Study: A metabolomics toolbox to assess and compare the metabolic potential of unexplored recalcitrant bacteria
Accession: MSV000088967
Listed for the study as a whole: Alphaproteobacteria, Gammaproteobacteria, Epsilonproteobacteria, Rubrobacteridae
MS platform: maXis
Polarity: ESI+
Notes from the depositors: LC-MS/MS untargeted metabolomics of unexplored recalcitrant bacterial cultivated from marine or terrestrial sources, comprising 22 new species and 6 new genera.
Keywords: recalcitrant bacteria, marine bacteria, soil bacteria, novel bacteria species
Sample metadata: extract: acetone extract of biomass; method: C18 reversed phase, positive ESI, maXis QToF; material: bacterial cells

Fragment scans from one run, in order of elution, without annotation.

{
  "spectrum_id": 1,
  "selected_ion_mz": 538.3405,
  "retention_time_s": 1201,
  "ms2": {"89.060": 0.006, "133.086": 0.005, "309.279": 0.040, "310.283": 0.010, "538.340": 1.000}
}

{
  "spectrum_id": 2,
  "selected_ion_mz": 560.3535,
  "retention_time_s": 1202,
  "ms2": {"133.086": 0.006, "309.280": 0.041, "310.283": 0.009, "494.314": 0.007, "560.353": 1.000}
}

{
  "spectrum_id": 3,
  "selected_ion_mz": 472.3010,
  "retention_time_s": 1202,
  "ms2": {"89.059": 0.020, "133.086": 0.014, "309.279": 0.044, "310.283": 0.014, "472.301": 1.000}
}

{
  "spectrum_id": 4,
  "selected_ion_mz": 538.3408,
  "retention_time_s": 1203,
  "ms2": {"89.060": 0.007, "133.087": 0.006, "309.280": 0.051, "310.284": 0.012, "538.341": 1.000}
}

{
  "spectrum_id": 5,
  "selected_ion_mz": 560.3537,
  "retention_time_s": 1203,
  "ms2": {"89.060": 0.006, "309.280": 0.038, "310.283": 0.011, "560.353": 1.000}
}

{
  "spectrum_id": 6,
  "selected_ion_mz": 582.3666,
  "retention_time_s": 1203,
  "ms2": {"89.060": 0.007, "309.280": 0.047, "310.282": 0.013, "516.326": 0.009, "516.831": 0.006, "582.367": 1.000}
}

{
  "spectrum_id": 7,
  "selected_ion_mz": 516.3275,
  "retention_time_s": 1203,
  "ms2": {"89.060": 0.006, "133.086": 0.008, "309.280": 0.038, "310.282": 0.008, "516.328": 1.000}
}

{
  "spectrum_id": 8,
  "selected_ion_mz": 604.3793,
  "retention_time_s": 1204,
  "ms2": {"89.060": 0.007, "265.963": 0.007, "309.280": 0.041, "310.283": 0.012, "538.341": 0.022, "538.844": 0.012, "539.343": 0.005, "604.380": 1.000}
}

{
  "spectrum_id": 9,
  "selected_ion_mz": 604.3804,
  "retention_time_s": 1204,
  "ms2": {"89.060": 0.008, "133.086": 0.005, "166.092": 0.006, "226.952": 0.007, "265.964": 0.009, "309.280": 0.042, "310.283": 0.010, "538.340": 0.013, "538.842": 0.010, "604.380": 1.000}
}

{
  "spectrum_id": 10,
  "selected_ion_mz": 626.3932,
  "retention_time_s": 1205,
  "ms2": {"89.061": 0.007, "149.019": 0.008, "226.952": 0.011, "284.995": 0.010, "309.280": 0.038, "310.283": 0.010, "560.356": 0.020, "560.856": 0.017, "561.357": 0.007, "626.394": 1.000}
}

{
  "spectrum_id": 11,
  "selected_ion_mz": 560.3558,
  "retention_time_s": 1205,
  "ms2": {"133.087": 0.007, "309.280": 0.035, "310.283": 0.007, "560.354": 1.000}
}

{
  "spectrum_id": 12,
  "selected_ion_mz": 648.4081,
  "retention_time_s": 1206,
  "ms2": {"309.279": 0.040, "582.367": 0.031, "582.870": 0.025, "648.407": 1.000}
}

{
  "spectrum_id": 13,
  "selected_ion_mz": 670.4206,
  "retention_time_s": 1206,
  "ms2": {"226.952": 0.027, "309.279": 0.036, "604.380": 0.055, "604.882": 0.031, "670.420": 1.000}
}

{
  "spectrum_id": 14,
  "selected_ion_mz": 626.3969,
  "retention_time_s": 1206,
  "ms2": {"226.952": 0.019, "309.280": 0.036, "560.355": 0.013, "626.393": 1.000}
}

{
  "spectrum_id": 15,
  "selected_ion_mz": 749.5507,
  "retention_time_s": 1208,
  "ms2": {"714.445": 0.094, "747.516": 0.042, "749.548": 1.000}
}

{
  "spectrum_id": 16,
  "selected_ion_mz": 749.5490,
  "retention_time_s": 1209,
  "ms2": {"714.447": 0.055, "714.949": 0.038, "747.517": 0.059, "749.548": 1.000}
}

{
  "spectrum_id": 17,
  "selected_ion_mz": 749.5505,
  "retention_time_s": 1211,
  "ms2": {"747.516": 0.045, "749.548": 1.000}
}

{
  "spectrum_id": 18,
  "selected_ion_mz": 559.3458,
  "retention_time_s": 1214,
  "ms2": {"226.952": 0.034, "284.995": 0.036, "309.278": 0.038, "559.346": 1.000}
}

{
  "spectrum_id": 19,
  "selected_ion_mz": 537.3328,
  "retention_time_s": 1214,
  "ms2": {"265.964": 0.075, "309.280": 0.030, "537.333": 1.000}
}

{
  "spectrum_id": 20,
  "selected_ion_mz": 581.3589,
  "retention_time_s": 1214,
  "ms2": {"242.927": 0.029, "579.362": 0.093, "581.359": 1.000}
}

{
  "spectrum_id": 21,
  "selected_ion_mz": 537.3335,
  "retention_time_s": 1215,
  "ms2": {"129.988": 0.024, "226.952": 0.027, "265.963": 0.051, "309.278": 0.033, "537.332": 1.000}
}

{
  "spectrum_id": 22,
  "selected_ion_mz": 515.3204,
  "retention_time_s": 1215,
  "ms2": {"242.927": 0.020, "515.319": 1.000}
}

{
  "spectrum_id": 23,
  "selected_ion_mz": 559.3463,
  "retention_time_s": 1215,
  "ms2": {"226.952": 0.029, "309.280": 0.033, "557.349": 0.065, "559.345": 1.000}
}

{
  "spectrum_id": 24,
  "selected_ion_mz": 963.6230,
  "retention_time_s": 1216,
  "ms2": {"226.951": 0.027, "963.623": 1.000}
}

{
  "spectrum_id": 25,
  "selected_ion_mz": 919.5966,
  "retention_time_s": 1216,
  "ms2": {"226.951": 0.025, "919.598": 1.000}
}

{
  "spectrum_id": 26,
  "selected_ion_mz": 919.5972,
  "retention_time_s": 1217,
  "ms2": {"919.596": 1.000}
}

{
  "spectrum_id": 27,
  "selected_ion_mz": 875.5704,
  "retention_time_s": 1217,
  "ms2": {"90.977": 0.024, "138.055": 0.030, "806.576": 0.148, "807.577": 0.089, "808.581": 0.036, "875.570": 1.000}
}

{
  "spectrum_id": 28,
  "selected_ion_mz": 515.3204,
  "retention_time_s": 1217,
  "ms2": {"242.926": 0.038, "515.320": 1.000}
}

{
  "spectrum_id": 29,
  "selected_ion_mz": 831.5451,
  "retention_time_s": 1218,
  "ms2": {"226.951": 0.020, "831.544": 1.000}
}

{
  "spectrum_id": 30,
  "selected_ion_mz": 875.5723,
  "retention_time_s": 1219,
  "ms2": {"90.977": 0.026, "138.055": 0.026, "226.953": 0.026, "806.576": 0.187, "807.578": 0.087, "808.584": 0.028, "875.571": 1.000}
}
